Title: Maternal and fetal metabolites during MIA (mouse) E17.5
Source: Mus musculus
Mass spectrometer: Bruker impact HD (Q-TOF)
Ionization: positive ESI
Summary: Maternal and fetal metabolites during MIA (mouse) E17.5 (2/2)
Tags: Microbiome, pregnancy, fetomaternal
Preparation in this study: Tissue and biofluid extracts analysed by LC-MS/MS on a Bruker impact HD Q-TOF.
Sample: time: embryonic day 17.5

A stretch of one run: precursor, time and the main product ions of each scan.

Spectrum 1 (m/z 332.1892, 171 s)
84.081,16 88.030,12 107.086,18 123.081,15 149.013,13 161.131,13 169.070,13 173.986,14 177.082,18 212.113,14 230.120,18 288.967,13 308.898,13 332.193,100

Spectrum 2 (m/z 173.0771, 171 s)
81.070,9 85.064,7 123.118,33 131.926,11 141.125,21 146.008,10 149.937,41 169.949,10 173.077,100

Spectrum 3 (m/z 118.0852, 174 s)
91.057,14 102.930,15 118.087,100

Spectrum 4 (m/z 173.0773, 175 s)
108.911,8 110.844,6 131.930,6 141.027,11 149.001,7 149.941,37 150.016,16 156.085,6 167.951,7 170.995,7 173.079,100

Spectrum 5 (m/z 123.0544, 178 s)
112.016,13 113.960,8 118.966,4 123.055,100

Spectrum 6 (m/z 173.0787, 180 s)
102.040,7 130.121,5 131.025,7 131.086,5 131.930,14 132.008,6 149.938,4 149.961,3 150.018,4 155.984,7 167.949,8 173.077,100

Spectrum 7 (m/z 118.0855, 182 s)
115.056,5 118.087,100

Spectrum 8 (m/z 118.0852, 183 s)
107.020,4 113.963,6 115.055,9 118.085,100

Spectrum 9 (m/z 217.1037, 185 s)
84.960,12 132.965,8 151.939,11 155.971,7 174.107,10 176.929,11 187.118,6 192.977,11 194.031,8 217.105,100

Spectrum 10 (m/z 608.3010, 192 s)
76.023,24 179.049,35 283.095,14 291.068,15 301.212,16 302.192,14 358.239,13 404.857,13 457.864,13 479.267,14 517.250,12 561.909,17 564.877,13 608.309,100

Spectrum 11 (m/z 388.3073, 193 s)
85.026,18 145.053,10 208.939,9 216.042,7 245.095,7 252.733,8 267.015,8 271.062,7 311.220,9 329.229,6 345.162,8 386.249,6 386.735,8 388.306,100

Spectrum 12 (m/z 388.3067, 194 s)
85.029,28 147.083,9 157.012,9 202.107,12 228.887,9 256.261,10 263.062,13 343.189,10 345.190,13 349.077,12 353.242,8 357.427,13 386.050,9 388.310,100

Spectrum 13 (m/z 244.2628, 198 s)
84.959,6 97.028,10 127.075,7 154.076,6 158.969,7 159.032,7 166.991,9 189.009,10 189.170,7 198.980,6 201.975,6 211.059,14 226.250,6 244.266,100

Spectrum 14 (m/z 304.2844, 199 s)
93.067,11 147.117,9 149.017,6 192.147,18 220.952,11 256.263,58 280.280,9 283.102,8 286.279,10 287.204,11 291.158,12 301.137,9 302.255,8 304.282,100

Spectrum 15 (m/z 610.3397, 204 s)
227.092,14 247.153,13 267.110,12 357.206,15 395.258,17 459.096,14 478.314,16 506.293,18 554.065,15 561.926,16 589.048,14 592.326,14 608.384,13 610.338,100

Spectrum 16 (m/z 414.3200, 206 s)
82.946,4 85.027,24 119.085,11 145.049,12 146.861,5 171.942,5 174.038,4 182.911,5 212.148,5 310.103,5 321.065,5 339.275,5 371.887,5 414.320,100

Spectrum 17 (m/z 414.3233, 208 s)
85.023,18 119.086,23 129.057,9 162.048,8 169.986,8 195.064,7 196.979,9 203.117,10 214.931,8 311.940,8 364.717,11 369.364,8 399.696,7 414.319,100

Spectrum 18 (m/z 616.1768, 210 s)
435.532,5 437.196,8 438.197,4 496.154,4 497.142,8 498.145,18 499.156,7 510.408,4 511.149,6 555.163,5 557.167,47 558.166,20 614.180,5 616.173,100

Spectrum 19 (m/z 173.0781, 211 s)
114.057,66 131.932,100 140.066,21 140.981,64 155.977,68 163.103,57 166.960,55

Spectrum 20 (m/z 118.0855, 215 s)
115.052,10 118.085,100

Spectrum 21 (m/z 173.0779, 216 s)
128.975,10 131.927,7 150.012,4 150.988,5 152.034,10 155.973,11 173.079,100

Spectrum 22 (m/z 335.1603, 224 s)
141.090,10 163.006,7 186.228,8 200.937,9 227.200,9 260.888,8 277.083,6 277.144,7 279.242,9 291.130,7 314.050,7 332.985,10 333.312,7 335.164,100

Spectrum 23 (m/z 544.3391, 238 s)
125.000,3 184.073,100 185.077,7 498.494,3 507.500,3 544.341,72

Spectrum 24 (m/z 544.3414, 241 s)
124.937,24 154.947,17 184.073,100 195.001,16 385.278,19 453.947,14 499.006,23 505.230,72 507.989,17 508.495,18 519.012,14 540.857,22 542.734,16 544.347,65

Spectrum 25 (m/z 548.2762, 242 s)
164.007,6 176.987,5 385.276,9 407.241,6 485.206,6 487.219,7 503.190,14 505.232,53 506.232,16 527.990,5 545.337,8 545.767,12 546.260,18 548.275,100

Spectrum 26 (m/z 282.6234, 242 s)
97.102,37 118.921,43 136.929,69 154.938,100 172.948,38 181.015,40 190.956,30 192.958,38 228.981,45 233.960,37 243.219,33 246.143,37 246.987,30 254.083,30

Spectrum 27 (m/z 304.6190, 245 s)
79.052,30 88.038,90 109.097,41 136.925,39 139.009,40 139.034,35 163.152,32 172.957,32 184.071,100 216.976,41 228.976,49 240.094,49 244.076,35 252.102,50

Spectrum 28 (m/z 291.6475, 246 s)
81.065,52 82.943,43 91.056,70 154.943,100 183.951,75 184.072,48 215.061,64 228.091,48 231.901,48 236.170,73 248.919,59 248.952,86 250.110,55 271.125,75

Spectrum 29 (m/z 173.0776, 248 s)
85.101,10 87.044,9 127.958,3 132.955,8 149.940,5 151.942,6 151.982,10 168.025,8 173.078,100

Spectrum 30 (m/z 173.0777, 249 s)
87.045,6 108.960,17 114.053,4 130.979,5 131.933,4 149.941,11 149.962,7 150.936,6 161.098,7 173.078,100

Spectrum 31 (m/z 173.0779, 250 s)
95.087,8 114.054,7 116.068,8 124.953,5 131.928,11 136.933,9 137.963,4 138.044,8 149.934,8 150.015,10 155.965,5 173.077,100

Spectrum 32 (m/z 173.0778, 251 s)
112.942,11 112.991,5 115.078,14 148.993,11 149.939,6 150.019,23 173.080,100

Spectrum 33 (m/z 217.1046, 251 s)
119.050,6 123.117,9 125.989,10 134.969,8 151.940,16 152.938,6 171.954,6 187.002,10 188.992,10 194.942,5 194.968,7 202.078,5 217.103,100

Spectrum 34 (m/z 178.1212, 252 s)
119.044,8 131.003,18 135.918,7 153.933,8 155.947,8 160.074,8 178.122,100

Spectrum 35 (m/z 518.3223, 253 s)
86.095,13 104.107,19 142.024,9 146.983,23 177.118,10 184.075,44 258.116,10 314.091,8 335.078,9 430.156,9 459.244,20 498.491,13 507.488,9 518.325,100

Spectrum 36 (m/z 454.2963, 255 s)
126.012,4 216.066,9 239.235,10 259.996,4 282.278,9 283.288,5 313.274,100 314.277,26 327.238,4 393.036,5 393.235,7 436.284,25 448.124,4 454.293,84

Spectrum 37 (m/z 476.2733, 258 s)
169.091,6 195.006,10 312.280,6 313.275,9 341.316,5 353.274,5 378.743,6 385.950,5 405.735,5 415.219,16 433.227,41 433.310,5 434.231,16 476.277,100

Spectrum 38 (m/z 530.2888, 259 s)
85.104,10 86.098,9 104.108,11 135.081,12 136.064,10 387.281,19 388.288,16 389.270,100 390.275,10 391.065,10 391.275,18 527.293,14 528.315,17 530.288,24

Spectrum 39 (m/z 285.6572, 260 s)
123.116,30 131.005,39 150.186,42 162.942,28 167.043,26 173.135,33 180.957,29 184.068,25 190.961,30 224.100,27 240.101,30 254.991,38 276.836,31 277.157,100

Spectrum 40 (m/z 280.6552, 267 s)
80.948,59 129.071,68 147.117,51 149.019,54 181.031,83 198.974,98 222.099,78 231.213,56 235.973,95 239.006,54 262.044,61 263.231,80 275.874,66 279.097,100

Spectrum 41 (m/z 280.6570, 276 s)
83.080,85 95.872,71 101.060,49 112.990,89 123.080,53 125.006,89 139.028,75 158.041,53 162.947,49 167.040,55 184.074,96 184.967,60 185.080,100 211.940,44

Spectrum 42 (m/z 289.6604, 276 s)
104.108,47 142.988,33 153.986,38 167.042,44 184.070,61 189.049,31 192.991,40 213.092,32 215.942,37 218.196,45 227.201,42 240.106,92 256.003,100 271.078,38

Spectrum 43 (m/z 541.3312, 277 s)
104.087,5 104.107,29 146.981,11 162.945,5 198.971,5 339.292,14 372.194,5 445.260,5 485.261,100 486.274,11 498.491,7 499.875,5 522.349,7 541.325,59

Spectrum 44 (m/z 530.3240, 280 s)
124.020,3 135.044,4 221.978,3 277.223,4 358.312,3 389.300,32 390.307,14 391.848,3 411.032,3 445.115,3 457.740,3 512.316,9 513.331,7 530.326,100

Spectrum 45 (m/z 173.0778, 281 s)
81.067,6 131.929,4 149.938,3 150.008,6 155.976,5 156.096,5 162.984,6 167.012,4 173.078,100

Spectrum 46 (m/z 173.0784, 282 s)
131.930,16 143.994,6 149.942,6 150.970,6 151.939,8 152.967,9 154.968,10 156.987,6 167.835,8 173.078,100

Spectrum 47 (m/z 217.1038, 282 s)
84.073,5 139.023,9 151.941,8 167.022,7 169.986,8 171.095,6 188.001,6 194.977,6 200.114,6 213.064,6 217.104,100

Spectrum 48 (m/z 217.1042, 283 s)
132.959,8 152.890,5 175.148,4 175.952,5 182.032,6 192.992,11 201.035,10 217.104,100

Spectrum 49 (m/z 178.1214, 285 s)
100.990,8 132.958,11 135.925,8 137.013,7 137.925,8 155.972,6 162.887,5 172.025,8 176.019,9 178.121,100

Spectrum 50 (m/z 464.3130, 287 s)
81.074,11 125.001,9 127.079,13 139.009,13 292.299,42 294.305,9 310.309,29 311.307,10 344.779,9 390.274,9 411.775,10 424.139,10 459.983,16 464.309,100

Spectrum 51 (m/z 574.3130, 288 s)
98.983,13 106.051,27 173.019,13 184.072,26 231.207,13 389.311,60 390.241,13 390.305,26 391.313,17 402.305,18 491.777,10 527.996,15 572.381,31 574.315,100

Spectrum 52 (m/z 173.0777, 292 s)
126.964,8 131.934,22 149.945,10 173.078,100

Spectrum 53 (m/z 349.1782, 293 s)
131.064,8 137.044,8 138.058,8 149.100,10 180.139,9 199.092,11 217.113,12 226.112,9 230.980,12 270.097,10 276.120,7 285.952,8 347.209,12 349.179,100

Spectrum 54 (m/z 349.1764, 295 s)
75.039,10 83.084,9 115.886,9 125.134,11 178.861,12 189.040,9 235.174,13 262.117,10 266.300,13 274.098,11 302.945,11 307.957,13 333.306,11 349.180,100

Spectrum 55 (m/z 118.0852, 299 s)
100.071,7 115.062,17 118.086,100

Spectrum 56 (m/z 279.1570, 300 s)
121.029,7 149.023,100 150.025,20 167.033,15 198.866,8 205.087,13 213.882,5 222.083,5 232.969,3 277.207,7 279.159,5

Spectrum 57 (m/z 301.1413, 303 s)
85.100,11 115.035,11 142.943,14 151.146,10 190.047,11 204.867,10 228.981,10 242.161,12 242.285,9 257.988,13 277.859,9 281.766,15 282.191,14 301.144,100

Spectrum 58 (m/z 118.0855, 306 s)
76.933,8 94.010,11 115.961,10 118.084,100

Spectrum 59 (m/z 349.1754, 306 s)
81.069,10 136.049,11 137.047,11 138.046,8 149.094,9 175.112,11 182.949,14 231.907,10 248.822,8 259.986,13 268.064,11 287.775,10 327.086,17 349.179,100

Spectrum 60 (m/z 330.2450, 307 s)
139.034,17 151.044,9 174.053,9 208.889,10 209.046,11 227.259,10 247.075,9 249.862,9 284.241,9 285.246,10 290.086,13 295.119,9 319.880,9 330.244,100

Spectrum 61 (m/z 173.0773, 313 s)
85.027,12 101.983,15 167.970,9 173.078,100

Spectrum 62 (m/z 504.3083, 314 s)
121.066,5 341.302,12 342.310,6 363.276,3 381.310,5 435.850,4 439.215,4 443.248,10 457.333,3 461.210,3 461.261,52 462.264,16 463.270,6 504.306,100

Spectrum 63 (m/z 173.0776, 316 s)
113.130,9 113.963,7 115.952,9 121.960,11 140.971,10 149.945,7 149.963,10 155.965,11 156.962,10 167.968,9 169.998,6 173.078,100

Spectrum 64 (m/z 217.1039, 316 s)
98.977,12 151.936,17 153.938,6 155.972,11 156.889,15 171.986,11 200.023,15 200.121,5 212.995,8 217.107,100

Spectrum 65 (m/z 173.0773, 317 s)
92.968,10 124.959,13 149.938,10 155.041,12 162.992,10 163.974,12 166.950,7 173.076,100

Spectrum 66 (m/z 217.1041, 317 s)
81.883,9 88.953,6 151.942,18 174.956,8 190.117,5 192.984,8 194.003,9 217.104,100

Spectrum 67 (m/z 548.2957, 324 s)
104.106,17 120.962,8 184.073,21 195.011,8 247.211,11 341.307,8 380.893,8 461.245,12 482.741,9 487.286,10 524.546,8 527.983,11 546.354,38 548.298,100

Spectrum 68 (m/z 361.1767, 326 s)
160.088,9 173.085,9 201.163,13 208.925,10 209.029,9 223.921,9 298.982,11 304.270,14 313.154,9 329.823,9 338.652,27 343.247,10 349.118,9 361.174,100

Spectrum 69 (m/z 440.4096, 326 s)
123.079,8 123.118,8 186.018,12 187.038,8 213.161,8 283.256,8 314.226,11 315.174,8 340.317,32 367.345,11 384.360,13 394.084,8 417.973,10 440.413,100

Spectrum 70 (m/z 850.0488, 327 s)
80.951,29 152.140,13 184.075,22 325.232,19 454.555,17 564.325,14 568.239,16 693.986,20 794.436,16 808.006,100 810.821,18 847.510,14 847.793,19 850.042,66

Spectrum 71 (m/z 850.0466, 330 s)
342.206,9 441.996,14 458.985,10 487.839,9 497.304,9 540.749,10 602.339,10 675.986,28 733.443,11 808.000,100 809.015,14 846.496,11 848.542,10 850.044,42

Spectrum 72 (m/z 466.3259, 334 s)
78.968,11 129.041,11 182.055,10 272.837,11 294.319,47 295.318,15 312.328,29 337.274,25 363.297,10 401.062,11 448.317,15 463.301,15 464.255,10 466.325,100

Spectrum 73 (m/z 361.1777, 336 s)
97.062,17 147.087,18 159.010,9 159.114,12 183.060,16 190.016,10 267.919,13 295.145,14 302.784,13 321.239,17 324.990,10 341.199,11 359.220,15 361.182,100

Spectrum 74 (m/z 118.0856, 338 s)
88.022,14 118.084,100

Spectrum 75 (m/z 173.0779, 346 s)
110.977,5 112.954,5 119.944,4 127.116,4 130.967,4 144.984,5 149.944,4 151.937,3 156.971,4 167.953,15 173.078,100

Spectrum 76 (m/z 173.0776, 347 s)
89.906,6 113.939,7 130.929,6 143.122,6 148.975,10 149.959,7 153.939,5 153.957,7 153.981,6 155.978,11 158.097,11 169.991,6 173.079,100

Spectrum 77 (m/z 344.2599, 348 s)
77.005,12 81.058,13 95.088,21 146.108,12 176.144,10 177.124,12 219.207,18 224.005,13 231.171,10 240.268,29 298.252,23 324.885,15 327.221,14 344.256,100

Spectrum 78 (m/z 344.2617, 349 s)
148.084,12 163.073,13 164.930,8 202.945,8 213.156,7 237.934,6 240.266,10 283.283,9 290.980,7 321.922,6 328.250,6 342.233,6 342.282,11 344.260,100

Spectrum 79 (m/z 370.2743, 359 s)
121.102,9 125.092,10 135.003,12 144.079,8 161.146,21 241.103,10 266.281,14 267.837,9 324.239,10 326.148,7 340.833,8 359.083,10 367.245,10 370.275,100

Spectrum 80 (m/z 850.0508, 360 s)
184.075,13 216.953,8 258.958,8 264.261,10 277.982,14 283.990,10 505.290,7 555.907,8 675.974,18 775.151,8 805.942,12 807.998,100 809.001,13 850.043,42

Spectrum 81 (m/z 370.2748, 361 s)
109.088,12 124.082,15 147.113,11 162.912,13 193.168,15 220.947,9 248.163,10 266.283,29 274.906,9 345.061,11 349.245,10 356.203,14 368.433,16 370.279,100

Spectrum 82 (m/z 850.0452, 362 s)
184.075,10 232.107,8 305.376,8 319.937,10 341.772,8 346.981,7 368.196,8 563.970,8 675.970,19 807.995,100 808.993,24 811.013,9 846.565,11 847.405,17

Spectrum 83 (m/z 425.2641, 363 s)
85.031,5 223.077,5 293.301,5 316.808,5 348.820,6 356.779,6 367.160,6 374.213,9 389.902,5 392.129,6 415.232,5 422.768,8 423.241,7 425.268,100

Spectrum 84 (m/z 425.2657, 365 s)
85.025,5 95.062,6 171.985,4 219.140,5 251.882,5 307.002,6 321.122,5 324.946,5 345.917,5 353.665,5 359.206,4 367.185,4 422.763,12 425.271,100

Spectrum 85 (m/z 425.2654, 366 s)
85.028,14 88.037,6 175.039,6 181.074,7 184.070,7 213.166,8 242.285,7 269.182,6 312.782,7 358.836,9 378.758,7 396.873,9 422.778,9 425.263,100

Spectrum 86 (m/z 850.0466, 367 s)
175.987,7 201.085,7 235.946,7 245.939,9 471.968,7 544.989,6 563.954,8 563.992,16 654.367,9 722.529,6 804.626,8 807.995,100 808.995,13 850.042,47

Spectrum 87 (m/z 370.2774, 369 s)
87.025,72 104.998,67 167.186,75 170.992,83 201.763,69 201.929,100 202.891,67 248.994,67 259.236,67 259.995,92 266.284,75 324.277,94 336.108,72 368.258,81

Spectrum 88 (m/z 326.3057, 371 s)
80.947,6 95.087,12 107.049,9 121.094,9 135.120,8 137.013,8 177.113,7 232.857,7 258.913,6 261.895,9 263.811,7 285.825,7 309.282,6 326.309,100

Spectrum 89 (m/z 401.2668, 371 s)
137.084,9 210.963,13 244.019,17 306.979,9 309.149,12 311.190,12 337.197,11 342.278,12 348.891,12 365.317,11 399.266,30 399.317,77 399.380,11 401.266,100

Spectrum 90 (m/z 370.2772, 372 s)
135.008,12 181.117,10 206.878,9 219.047,10 257.121,11 266.283,15 277.264,9 300.850,11 305.032,14 308.808,13 317.974,15 328.884,9 331.703,13 370.277,100

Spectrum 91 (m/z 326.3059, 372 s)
121.096,57 137.967,51 153.129,55 158.016,51 160.857,55 181.079,66 184.883,51 207.872,49 254.209,72 267.270,100 279.895,55 291.196,68 307.378,49 324.326,70
